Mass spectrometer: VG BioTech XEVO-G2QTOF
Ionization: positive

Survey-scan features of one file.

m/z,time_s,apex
171.147,497,1.3e2
223.986,497,1.8e2
130.049,497,1.4e2
188.963,497,1.3e2
182.964,498,1.5e2
139.988,498,3.8e2
199.168,498,2.9e2
112.519,498,2.2e2
449.104,498,2.1e2
131.535,498,1.6e2
281.258,498,1.2e2
111.520,499,3.1e2
199.172,499,3.0e2
163.034,499,2.1e2
94.044,499,1.4e2
281.250,499,3.1e2
251.196,499,1.5e2
171.149,499,1.3e2
224.162,500,3.8e2
158.960,500,2.8e2
142.122,500,2.7e2
186.979,500,2.7e2
297.242,500,1.6e2
186.955,500,1.6e2
148.062,501,1.8e2
111.117,501,1.6e2
295.225,501,1.7e2
130.006,501,3.1e2
149.928,501,1.2e2
279.232,503,2.2e2
281.255,503,1.7e2
156.993,503,1.5e2
186.981,503,1.3e2
149.932,503,1.2e2
143.039,504,1.2e2
335.198,504,1.3e2
141.984,504,1.6e2
182.960,504,1.3e2
227.196,504,1.2e2
139.992,505,1.6e2
353.275,505,2.0e2
353.265,505,3.2e2
185.153,505,1.2e2
91.502,505,2.1e2
449.111,505,1.8e2
188.959,505,1.2e2
141.981,506,1.3e2
186.984,506,2.7e2
223.989,506,2.2e2
190.957,506,1.8e2
151.034,506,1.4e2
335.193,506,1.3e2
171.146,506,1.2e2
253.212,506,1.7e2
227.204,507,1.8e2
279.233,507,3.6e2
197.154,507,1.3e2
295.227,507,2.7e2
140.992,508,1.3e2
147.931,508,1.8e2
449.103,508,1.4e2
131.532,508,2.2e2
156.991,508,1.5e2
90.504,508,3.6e2
158.001,508,2.9e2
149.933,508,1.8e2
151.038,508,1.6e2
335.201,508,1.4e2
199.169,509,1.7e2
141.982,509,2.2e2
149.929,509,2.1e2
112.519,509,1.8e2
158.961,509,2.3e2
297.241,509,1.9e2
153.127,509,1.5e2
148.062,509,1.4e2
281.250,509,3.3e2
476.280,509,2.7e2
279.230,510,2.8e2
477.279,510,1.4e2
355.101,510,1.8e2
94.043,510,1.7e2
223.986,510,1.6e2
110.021,510,1.9e2
130.050,510,1.8e2
186.979,510,2.5e2
190.959,510,1.6e2
188.959,510,1.5e2
148.058,510,1.4e2
110.019,511,2.6e2
156.989,511,1.8e2
195.995,511,1.5e2
169.977,511,1.4e2
176.091,511,1.4e2
476.287,511,1.6e2
279.228,511,3.5e2
279.237,512,2.8e2
91.503,512,2.2e2
112.517,513,2.7e2
94.046,513,1.4e2
449.114,513,1.2e2
163.039,514,4.4e2
140.995,514,1.7e2
90.501,514,2.4e2
261.220,514,1.4e2
113.017,514,2.5e2
182.964,514,1.3e2
91.505,515,2.8e2
297.243,515,2.0e2
106.088,515,1.6e2
353.275,515,1.9e2
297.231,515,1.7e2
142.126,515,2.0e2
449.104,515,2.3e2
188.958,515,1.7e2
158.001,515,2.2e2
224.164,516,3.7e2
130.008,516,2.1e2
94.044,516,2.1e2
94.047,516,1.8e2
353.268,517,2.8e2
110.023,517,2.1e2
171.146,517,1.9e2
421.232,517,1.5e2
110.018,518,1.9e2
149.930,518,1.6e2
186.980,518,3.3e2
421.237,518,3.0e2
148.059,518,1.5e2
505.198,518,1.4e2
156.987,518,1.3e2
90.507,519,3.7e2
140.995,519,1.7e2
130.052,519,1.4e2
199.170,519,1.3e2
130.005,519,2.5e2
188.955,519,1.6e2
476.287,519,1.2e2
131.533,519,2.0e2
195.994,519,1.2e2
449.111,519,2.3e2
114.014,519,1.2e2
476.268,520,2.1e2
251.197,520,2.0e2
253.216,520,1.7e2
139.987,520,4.6e2
158.960,520,3.2e2
142.125,520,2.0e2
128.950,520,1.2e2
297.247,520,1.8e2
476.276,520,4.0e2
281.254,520,1.2e2
518.316,521,2.6e2
91.504,521,1.7e2
179.144,521,1.2e2
158.964,521,2.2e2
295.225,521,1.5e2
284.912,522,1.6e2
130.010,522,1.4e2
112.521,522,1.3e2
224.168,522,2.4e2
335.205,522,1.3e2
115.961,522,1.2e2
139.985,522,2.8e2
130.049,522,1.3e2
163.037,524,2.7e2
158.002,524,3.3e2
355.105,524,1.4e2
140.998,524,1.3e2
110.018,524,2.2e2
199.174,524,1.2e2
163.039,525,4.0e2
297.243,525,2.1e2
281.247,525,1.9e2
227.198,525,1.6e2
523.273,525,1.6e2
455.276,525,1.3e2
141.982,526,1.6e2
188.953,526,1.3e2
190.957,526,1.8e2
113.016,527,2.2e2
110.021,527,2.2e2
90.505,527,4.7e2
188.958,527,2.4e2
111.520,527,3.8e2
147.930,527,1.7e2
149.930,527,2.1e2
131.533,527,2.0e2
91.504,527,2.0e2
297.235,528,1.8e2
223.989,528,1.6e2
355.109,528,1.3e2
158.004,528,3.0e2
141.983,528,2.1e2
185.153,528,1.3e2
142.121,529,3.2e2
156.992,529,1.5e2
213.180,529,1.2e2
130.009,529,2.2e2
279.234,530,2.8e2
184.992,530,2.2e2
130.006,530,1.5e2
90.502,530,3.1e2
188.955,530,1.6e2
110.022,530,1.4e2
148.059,530,1.6e2
297.247,530,1.6e2
223.987,531,1.9e2
353.207,531,1.4e2
186.952,531,1.2e2
163.041,531,3.8e2
112.519,531,2.0e2
111.521,531,4.3e2
139.987,531,3.9e2
94.045,531,2.8e2
102.034,531,1.2e2
151.033,531,1.5e2
148.060,532,1.3e2
174.955,532,1.3e2
130.049,532,1.9e2
227.200,532,1.2e2
182.964,532,1.2e2
158.962,532,2.9e2
91.505,533,2.6e2
449.109,534,2.0e2
109.521,534,1.7e2
163.038,535,4.0e2
165.986,535,1.2e2
224.163,535,4.3e2
157.999,535,2.3e2
281.246,535,1.7e2
132.533,535,1.3e2
113.017,535,2.4e2
171.147,535,1.3e2
149.929,536,2.0e2
297.241,536,2.5e2
186.983,536,2.1e2
156.990,536,1.8e2
151.038,536,1.4e2
199.169,537,1.5e2
223.994,537,1.2e2
91.502,537,2.3e2
279.238,537,1.5e2
592.408,537,1.3e2
130.009,537,1.2e2
158.002,538,2.3e2
241.222,538,1.4e2
381.078,538,1.3e2
182.982,538,1.3e2
240.159,538,1.2e2
190.960,538,2.2e2
181.159,538,1.4e2
225.187,538,1.3e2
203.566,538,1.2e2
279.233,538,3.0e2
156.988,538,2.1e2
90.509,538,1.6e2
355.099,538,1.3e2
158.964,538,2.3e2
140.996,538,2.2e2
224.157,538,2.1e2
186.979,538,2.2e2
112.519,539,2.5e2
142.120,539,1.9e2
165.983,539,1.7e2
188.956,539,1.4e2
141.983,539,2.9e2
94.045,539,2.0e2
223.988,539,1.9e2
355.107,539,1.8e2
158.005,540,1.6e2
151.036,540,1.8e2
140.991,540,1.5e2
158.958,540,2.5e2
130.050,541,2.6e2
148.062,541,1.6e2
147.932,541,1.6e2
142.127,541,1.2e2
113.015,541,2.7e2
94.044,541,2.0e2
131.533,541,1.7e2
385.343,541,1.7e2
111.524,542,3.8e2
165.985,542,1.5e2
169.975,542,1.3e2
190.957,542,2.1e2
223.987,542,1.8e2
186.980,542,2.1e2
385.348,542,2.9e2
182.963,542,1.6e2
130.007,542,1.4e2
99.511,542,1.2e2
449.102,543,1.5e2
224.163,543,3.0e2
279.235,543,2.4e2
128.107,543,1.3e2
90.508,543,3.9e2
148.058,543,1.8e2
142.122,545,3.1e2
153.125,545,1.2e2
163.037,545,4.1e2
186.974,545,1.9e2
182.961,545,1.7e2
297.246,545,1.5e2
94.046,545,1.4e2
224.164,546,3.9e2
281.247,546,2.1e2
188.956,546,1.3e2
139.986,546,3.6e2
142.120,546,2.4e2
281.251,546,1.8e2
153.131,546,1.2e2
130.007,546,1.2e2
112.520,547,2.2e2
140.994,547,1.9e2
478.303,547,4.0e2
195.993,547,1.4e2
297.243,548,1.4e2
199.172,548,1.3e2
156.990,549,1.6e2
188.959,549,1.5e2
115.964,549,1.2e2
141.981,549,1.8e2
223.990,549,2.3e2
131.533,549,1.9e2
186.961,549,1.3e2
160.984,549,1.2e2
171.149,550,1.4e2
112.516,551,1.7e2
255.234,551,1.6e2
284.909,551,1.5e2
281.244,551,2.3e2
224.160,551,3.7e2
279.230,551,2.3e2
353.269,551,1.8e2
147.931,551,1.6e2
158.963,552,1.8e2
353.213,552,1.2e2
141.986,552,2.7e2
171.152,552,1.4e2
227.202,552,1.5e2
131.535,552,1.5e2
153.125,552,1.4e2
149.930,553,1.8e2
171.145,553,1.6e2
284.330,553,1.4e2
223.986,553,2.2e2
112.519,555,2.7e2
141.982,555,1.9e2
85.076,555,1.4e2
147.934,555,1.3e2
355.097,555,2.4e2
101.070,555,1.2e2
185.987,555,1.4e2
91.503,555,2.7e2
113.017,555,2.6e2
213.183,555,1.9e2
279.228,555,1.5e2
279.234,556,2.4e2
132.530,556,1.6e2
111.521,556,4.6e2
479.290,556,1.6e2
94.044,556,1.3e2
156.992,556,1.8e2
149.932,557,1.5e2
186.978,557,2.0e2
158.956,557,1.6e2
148.062,557,1.2e2
224.163,557,3.9e2
130.051,557,1.9e2
449.109,557,1.5e2
171.148,557,1.5e2
131.530,558,1.2e2
186.982,558,2.3e2
297.242,558,1.6e2
521.347,559,2.9e2
255.234,559,2.0e2
156.993,559,1.3e2
153.127,559,1.3e2
478.300,560,3.5e2
113.018,560,2.5e2
190.958,560,2.2e2
186.986,560,2.0e2
141.986,560,1.9e2
156.988,560,1.9e2
188.956,560,1.4e2
521.337,560,2.5e2
279.232,560,2.2e2
148.058,560,1.8e2
147.929,560,1.4e2
326.381,561,3.4e2
142.122,561,2.6e2
353.211,561,1.6e2
326.377,561,4.2e2
158.962,561,1.9e2
158.001,561,1.7e2
355.107,561,1.3e2
186.982,561,3.7e2
478.280,561,1.3e2
522.346,561,1.2e2
